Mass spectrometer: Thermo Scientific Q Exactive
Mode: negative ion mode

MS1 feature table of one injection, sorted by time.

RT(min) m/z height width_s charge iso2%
16.04 208.935 7.6e4 2 - -
16.04 140.963 6.9e4 10 - -
16.04 223.138 3.9e4 17 - -
16.05 88.988 8.1e4 55 - -
16.06 121.014 4.6e4 7 - -
16.07 298.932 7.0e4 52 - -
16.07 238.911 4.7e4 45 - -
16.10 181.947 6.9e4 54 - -
16.14 260.892 4.7e4 27 - -
16.15 96.939 2.2e5 11 - -
16.15 78.936 7.1e4 10 - -
16.16 121.014 4.6e4 4 - -
16.17 122.025 3.6e4 7 - -
16.19 336.888 1.1e5 42 - -
16.19 156.999 9.7e4 38 - -
16.19 116.934 3.9e4 131 - -
16.20 94.951 8.3e4 6 - -
16.20 78.937 7.9e4 6 - -
16.20 140.964 6.1e4 6 - -
16.20 121.031 5.9e4 16 - -
16.22 159.965 1.4e5 43 - -
16.23 434.865 4.3e4 35 - -
16.25 122.025 4.0e4 7 - -
16.27 97.000 2.5e5 13 - -
16.27 78.981 8.6e4 12 - -
16.27 141.071 6.2e4 19 - -
16.27 130.135 5.4e4 22 - -
16.27 396.855 5.3e4 40 - -
16.27 192.023 3.8e4 50 - -
16.30 314.906 1.6e5 41 - -
16.30 198.918 1.1e5 44 - -
16.30 130.040 5.4e4 10 - -
16.31 356.862 8.6e4 38 - -
16.31 158.925 4.8e4 39 - -
16.32 197.895 1.3e5 33 - -
16.32 412.883 6.0e4 36 - -
16.32 80.963 4.9e4 49 - -
16.33 292.924 1.0e5 33 - -
16.34 178.884 1.3e5 36 - -
16.35 176.936 3.5e5 41 - -
16.35 96.939 2.6e5 27 - -
16.35 140.963 6.1e4 14 - -
16.35 156.936 4.6e4 40 - -
16.37 97.000 2.6e5 19 - -
16.38 95.010 9.4e4 2 - -
16.38 155.063 4.1e4 16 - -
16.39 98.974 1.5e5 59 - -
16.40 334.880 8.1e4 35 - -
16.40 130.040 5.5e4 15 - -
16.41 275.872 5.5e4 33 - -
16.41 198.893 3.7e4 33 - -
16.44 276.895 1.0e5 43 - -
16.44 116.035 6.2e4 71 - -
16.44 98.956 5.8e4 35 - -
16.44 454.839 4.9e4 35 - -
16.44 278.950 4.4e4 34 - -
16.44 280.910 3.9e4 35 - -
16.44 332.891 3.8e4 30 - -
16.44 235.913 3.7e4 36 - -
16.45 274.873 3.5e5 34 - -
16.45 296.870 3.9e4 32 - -
16.48 156.999 1.2e5 10 - -
16.49 314.881 2.2e5 34 - -
16.49 236.903 2.0e5 35 - -
16.49 272.924 3.8e4 37 - -
16.50 312.892 1.3e5 35 - -
16.50 194.937 6.4e4 33 - -
16.50 246.950 4.1e4 40 - -
16.50 356.898 3.7e4 30 - -
16.54 352.850 1.0e5 31 - -
16.54 174.937 6.8e4 32 - -
16.54 270.926 6.3e4 29 - -
16.54 274.880 5.4e4 27 - -
16.54 294.906 4.5e4 47 - -
16.55 348.913 8.3e4 34 - -
16.56 252.925 4.0e5 38 - -
16.56 350.861 1.2e5 26 - -
16.56 136.991 1.0e5 67 - -
16.56 374.847 4.2e4 27 - -
16.57 196.910 4.8e4 30 - -
16.58 273.883 1.6e5 29 - -
16.58 94.951 1.0e5 15 - -
16.58 196.903 7.6e4 21 - -
16.61 234.914 3.9e5 38 - -
16.61 96.939 2.1e5 2 - -
16.61 358.887 5.4e4 34 - -
16.61 200.943 5.2e4 42 - -
16.62 330.902 1.5e5 35 - -
16.62 198.983 8.0e4 40 - -
16.62 176.944 4.7e4 39 - -
16.62 278.921 3.8e4 30 - -
16.63 94.951 1.0e5 5 - -
16.63 175.947 6.8e4 38 - -
16.63 253.924 4.3e4 41 - -
16.64 91.030 4.0e4 7 - -
16.66 95.010 1.2e5 3 - -
16.66 78.981 7.7e4 3 - -
16.66 141.070 6.0e4 3 - -
16.66 130.135 5.2e4 17 - -
16.66 270.889 4.4e4 29 - -
16.68 95.976 8.4e4 40 - -
16.69 94.951 1.2e5 18 - -
16.70 97.000 1.9e5 3 - -
16.70 78.937 7.2e4 29 - -
16.70 167.983 6.4e4 51 - -
16.70 196.905 5.1e4 21 - -
16.70 130.041 4.3e4 5 - -
16.71 192.911 1.5e5 39 - -
16.71 173.104 3.8e4 56 - -
16.72 95.010 1.2e5 4 - -
16.72 122.025 3.9e4 25 - -
16.72 352.862 3.8e4 8 - -
16.73 97.000 2.2e5 8 - -
16.73 78.981 7.5e4 7 - -
16.75 86.000 2.2e5 108 - -
16.75 78.981 6.4e4 19 - -
16.76 313.931 7.4e4 5 - -
16.76 278.001 7.0e4 5 - -
16.76 137.028 4.7e4 58 - -
16.76 157.976 4.0e4 6 - -
16.77 145.098 5.1e4 64 - -
16.78 156.998 1.5e5 18 - -
16.78 155.066 4.4e4 15 - -
16.79 146.966 2.9e5 5 - -
16.79 96.940 1.7e5 4 - -
16.79 107.036 5.5e4 15 - -
16.81 95.980 4.0e5 204 - -
16.81 157.053 1.8e5 2 - -
16.83 232.903 1.5e5 15 - -
16.83 116.035 5.6e4 5 - -
16.83 154.940 5.1e4 25 - -
16.84 95.011 1.0e5 2 - -
16.86 119.035 3.4e5 270 - -
16.86 156.001 2.2e5 207 - -
16.87 162.940 2.8e5 12 - -
16.87 95.010 1.2e5 9 - -
16.87 161.945 7.9e4 9 - -
16.87 131.071 7.2e4 317 - -
16.87 130.135 5.2e4 23 - -
16.88 330.880 1.4e5 11 - -
16.88 139.976 6.1e4 12 - -
16.89 160.949 3.9e5 11 - -
16.89 270.003 1.6e5 35 1 -
16.89 94.951 1.2e5 13 - -
16.89 95.986 7.1e4 6 - -
16.89 116.035 5.4e4 4 - -
16.89 292.828 4.0e4 8 - -
16.89 168.981 3.7e4 43 - -
16.90 116.960 2.5e5 10 - -
16.90 196.945 9.4e4 11 - -
16.90 365.052 4.6e4 24 - -
16.90 150.947 4.3e4 11 - -
16.91 96.977 2.8e5 185 - -
16.91 238.859 1.3e5 8 - -
16.91 134.926 5.5e4 10 - -
16.91 117.955 5.2e4 8 - -
16.91 336.818 3.9e4 7 - -
16.91 210.882 3.8e4 6 - -
16.92 93.046 4.4e4 18 - -
16.92 72.969 4.2e4 11 - -
16.93 140.963 3.5e5 2 - -
16.93 252.893 2.4e5 7 - -
16.93 212.957 2.3e5 8 - -
16.93 292.924 1.9e5 9 - -
16.93 230.914 1.5e5 7 - -
16.93 256.966 1.2e5 8 - -
16.93 196.926 1.2e5 11 - -
16.93 296.883 1.1e5 7 - -
16.93 290.935 1.0e5 9 - -
16.93 334.838 9.4e4 8 - -
16.93 216.994 7.4e4 11 - -
16.93 270.935 7.1e4 9 - -
16.93 99.047 6.6e4 228 - -
16.93 132.946 4.9e4 11 - -
16.93 298.862 4.3e4 6 - -
16.94 294.903 2.8e5 14 1 28
16.94 256.947 1.8e5 9 - -
16.94 183.005 6.5e4 204 - -
16.94 272.895 6.3e4 5 - -
16.94 320.844 5.2e4 5 - -
16.94 214.956 4.9e4 6 - -
16.94 180.041 4.1e4 59 - -
16.94 228.119 4.0e4 252 - -
16.94 168.030 3.7e4 11 - -
16.95 96.939 1.5e5 5 - -
16.95 94.951 9.8e4 10 - -
16.95 143.970 9.7e4 13 - -
16.95 128.045 5.8e4 323 - -
16.95 78.937 5.6e4 17 - -
16.95 320.863 5.2e4 5 - -
16.95 148.973 4.0e4 43 - -
16.96 314.906 2.4e5 6 - -
16.96 194.908 1.8e5 6 - -
16.96 280.908 1.5e5 6 - -
16.96 97.000 1.5e5 7 - -
16.96 276.854 1.3e5 6 - -
16.96 95.010 1.0e5 9 - -
16.96 222.885 9.7e4 6 - -
16.96 156.005 9.4e4 83 - -
16.96 117.056 6.8e4 314 - -
